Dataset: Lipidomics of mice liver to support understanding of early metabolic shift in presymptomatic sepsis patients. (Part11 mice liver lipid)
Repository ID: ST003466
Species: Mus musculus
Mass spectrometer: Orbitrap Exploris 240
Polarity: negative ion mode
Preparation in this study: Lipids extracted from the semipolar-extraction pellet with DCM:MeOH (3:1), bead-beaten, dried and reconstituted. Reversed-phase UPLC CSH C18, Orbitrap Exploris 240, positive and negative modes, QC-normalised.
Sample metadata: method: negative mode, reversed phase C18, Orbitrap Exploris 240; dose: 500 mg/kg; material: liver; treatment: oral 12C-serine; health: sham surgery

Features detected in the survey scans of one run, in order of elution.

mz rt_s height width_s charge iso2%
223.839 84 5.4e4 62 - -
265.148 84 4.8e4 7 - -
568.247 84 2.1e5 3 1 -
650.224 84 1.6e5 5 1 -
666.188 84 1.1e5 4 - -
588.254 84 9.7e4 3 - -
641.377 84 9.1e4 3 - -
246.965 84 7.5e4 14 - -
780.180 84 6.3e4 3 - -
510.237 84 6.0e4 3 - -
506.325 84 5.8e4 5 - -
703.349 84 5.8e4 4 - -
734.178 84 5.6e4 3 - -
718.209 84 5.2e4 4 - -
696.304 85 1.7e5 4 1 -
634.333 85 1.6e5 4 - -
585.981 85 1.1e5 3 1 85
606.038 85 1.0e5 3 - -
592.362 85 8.0e4 4 - -
572.384 85 6.8e4 3 - -
550.245 85 6.3e4 3 - -
627.067 85 6.1e4 3 - -
572.229 85 5.3e4 3 - -
596.010 85 1.7e5 3 1 63
599.320 87 1.9e5 3 1 -
678.978 89 1.6e5 3 1 -
524.299 89 8.2e4 3 1 -
614.269 89 8.1e4 3 - -
692.204 89 7.6e4 4 - -
576.261 89 5.8e4 4 - -
536.252 89 5.6e4 3 - -
219.950 89 4.9e4 62 - -
676.239 89 1.4e5 4 1 -
594.263 89 1.2e5 4 1 -
744.224 89 5.7e4 4 - -
563.033 90 1.6e5 3 1 26
464.077 90 1.5e5 3 - -
417.207 90 1.4e5 3 1 -
462.080 90 1.4e5 3 - -
592.362 90 7.5e4 5 1 -
489.209 90 6.1e4 3 - -
449.109 90 4.9e4 3 - -
461.215 90 4.9e4 3 - -
214.783 90 4.7e4 23 - -
554.346 95 1.6e5 4 1 -
232.764 95 8.0e4 30 - -
504.309 95 8.0e4 4 1 -
436.283 96 8.0e4 4 1 -
219.175 99 1.7e5 5 1 -
466.294 100 1.1e5 4 1 -
207.837 103 1.7e5 42 - -
209.834 104 6.0e4 36 - -
694.430 104 4.7e4 7 - -
230.766 106 5.2e4 41 - -
229.920 106 6.1e4 42 - -
445.078 108 1.4e5 3 1 -
491.998 108 9.0e4 3 1 55
440.027 108 7.5e4 3 1 -
481.969 108 6.8e4 3 - -
502.027 108 6.3e4 3 - -
228.846 108 5.3e4 29 - -
483.966 108 5.1e4 3 - -
205.840 109 1.6e5 36 - -
563.069 109 6.6e4 4 1 -
234.761 110 7.4e4 24 - -
246.965 113 5.7e4 13 - -
558.333 114 1.6e5 4 1 30
620.324 114 1.1e5 5 - -
652.323 114 7.8e4 3 - -
626.320 114 7.1e4 5 - -
465.247 114 7.1e4 13 - -
585.352 114 6.7e4 3 - -
688.291 114 5.9e4 5 - -
682.343 114 5.9e4 3 - -
782.277 114 4.8e4 3 - -
495.243 114 4.8e4 12 - -
766.307 114 2.3e5 4 1 -
704.336 114 1.3e5 4 1 -
508.340 114 1.3e5 4 1 -
834.293 114 1.0e5 4 - -
828.278 114 9.0e4 4 - -
896.264 114 7.6e4 4 - -
274.960 114 7.3e4 13 - -
577.085 114 6.8e4 8 - -
756.278 114 5.7e4 4 - -
752.318 114 4.9e4 4 - -
1091.726 114 4.7e4 3 - -
684.331 115 8.3e4 5 1 -
704.277 115 6.1e4 5 - -
255.822 116 1.1e5 47 - -
221.842 118 2.4e5 80 - -
594.377 118 1.9e5 5 1 -
491.204 118 1.2e5 5 1 -
257.819 120 1.0e5 46 - -
746.241 120 9.6e4 4 1 -
670.029 120 6.6e4 5 - -
660.000 120 6.6e4 3 - -
263.889 120 5.6e4 25 - -
661.998 120 4.7e4 5 - -
678.255 120 2.2e5 4 1 -
596.278 120 1.9e5 4 1 -
616.285 120 1.5e5 3 1 -
694.221 120 1.1e5 4 - -
261.892 120 7.1e4 70 - -
600.261 120 6.7e4 3 - -
808.212 120 6.3e4 5 - -
564.270 120 6.3e4 4 - -
762.209 120 5.7e4 4 - -
668.225 120 5.5e4 4 - -
632.255 120 5.3e4 3 - -
814.227 120 5.2e4 3 - -
740.225 120 5.1e4 3 - -
662.229 120 4.9e4 4 - -
490.072 121 2.1e5 3 1 15
488.074 121 1.9e5 3 1 -
456.160 121 1.2e5 3 1 -
461.212 121 1.0e5 3 - -
578.277 121 9.8e4 4 - -
427.158 121 9.7e4 4 - -
498.104 121 9.6e4 3 - -
538.268 121 7.9e4 5 - -
446.132 121 6.9e4 3 - -
655.136 121 5.7e4 3 - -
500.100 121 5.2e4 4 - -
565.283 121 5.1e4 7 - -
525.178 121 5.1e4 3 - -
539.190 122 1.9e5 3 1 -
457.191 122 1.2e5 3 1 -
283.243 122 7.5e4 3 - -
587.149 122 7.3e4 3 - -
581.237 122 6.8e4 3 1 -
428.164 122 5.2e4 3 - -
464.163 122 1.2e5 4 1 -
417.244 122 1.1e5 4 - -
490.111 122 1.1e5 5 - -
474.192 122 4.8e4 3 - -
215.868 124 1.2e5 62 - -
506.325 124 1.9e5 5 1 -
517.240 128 2.2e5 3 - -
494.105 128 2.0e5 3 1 -
489.246 128 1.9e5 3 - -
458.128 128 1.7e5 7 1 -
477.141 128 1.4e5 9 1 -
513.117 128 9.9e4 7 - -
537.268 128 7.9e4 3 - -
390.873 128 7.6e4 7 - -
638.834 129 1.3e5 20 - -
378.858 129 1.3e5 9 - -
226.966 129 1.2e5 5 - -
412.192 129 1.2e5 5 1 -
248.849 129 7.2e4 9 - -
203.074 129 7.1e4 5 - -
461.251 129 6.1e4 6 - -
440.829 129 5.8e4 7 - -
706.759 129 4.9e4 5 - -
339.200 129 2.2e5 4 1 -
297.153 129 1.9e5 5 1 -
804.399 129 1.9e5 4 1 45
731.507 129 1.8e5 5 1 -
277.184 129 1.6e5 4 - -
575.197 129 1.5e5 4 1 -
320.886 129 1.4e5 8 - -
203.087 129 1.4e5 7 - -
486.192 129 1.3e5 4 1 -
507.150 129 1.3e5 3 - -
491.154 129 1.2e5 5 1 40
643.184 129 1.2e5 4 - -
291.200 129 1.2e5 5 - -
459.290 129 1.2e5 4 1 -
501.154 129 1.1e5 5 - -
488.155 129 9.0e4 5 - -
204.957 129 8.6e4 12 - -
489.154 129 8.6e4 4 - -
584.284 129 8.4e4 4 1 -
502.157 129 7.9e4 6 - -
497.156 129 7.2e4 6 - -
755.507 129 7.1e4 5 1 -
344.135 129 7.0e4 5 - -
644.790 129 6.2e4 7 - -
554.869 129 5.9e4 68 - -
458.216 129 5.9e4 4 - -
319.889 129 5.7e4 12 - -
310.858 129 5.1e4 31 - -
474.192 130 2.3e5 4 1 -
803.397 130 2.1e5 4 - -
429.266 130 2.0e5 5 1 -
801.399 130 1.9e5 4 1 -
310.870 130 1.7e5 7 - -
683.504 130 1.6e5 4 1 -
604.149 130 1.5e5 4 1 -
265.148 130 1.2e5 4 - -
752.510 130 1.2e5 3 - -
542.179 130 1.2e5 4 1 -
672.137 130 1.1e5 3 - -
586.820 130 1.1e5 7 - -
446.845 130 1.0e5 7 - -
508.816 130 8.6e4 7 - -
309.174 130 8.1e4 4 - -
305.215 130 7.9e4 3 - -
293.179 130 7.8e4 4 - -
